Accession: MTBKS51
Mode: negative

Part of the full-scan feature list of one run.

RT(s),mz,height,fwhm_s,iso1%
965,293.179,3.2e1,6,-
965,222.843,1.4e1,5,-
966,833.509,3.1e1,4,-
967,681.516,2.4e1,10,-
967,183.857,1.6e1,4,-
967,655.516,4.0e1,5,-
967,299.782,1.8e1,4,-
967,763.597,1.1e1,6,-
968,682.503,1.4e1,4,-
968,745.434,1.1e1,4,-
968,697.533,8.1e0,6,-
969,655.507,3.9e1,5,-
969,925.215,2.2e1,6,-
969,135.896,1.5e1,14,-
969,714.164,1.2e1,5,-
970,406.276,3.0e1,9,-
970,713.185,2.4e1,5,-
970,695.553,1.4e1,5,-
970,409.272,1.2e1,6,-
971,114.935,2.8e1,6,-
972,197.856,1.7e1,7,-
972,169.880,1.4e1,4,-
972,190.870,9.1e0,4,-
972,236.820,1.6e1,10,-
973,646.537,3.7e1,14,-
973,136.892,3.4e1,8,-
973,132.874,1.3e1,4,-
973,135.894,1.3e1,7,-
974,218.829,2.4e1,4,-
974,482.339,1.7e1,5,-
974,513.373,8.1e0,3,-
975,705.491,1.6e1,7,-
975,118.903,9.7e0,4,-
975,234.824,3.8e1,7,-
975,641.440,9.1e0,5,-
976,325.183,2.9e1,8,-
976,102.931,1.3e1,5,-
976,219.828,9.1e0,5,-
976,184.867,3.9e1,9,-
976,218.824,2.9e1,7,-
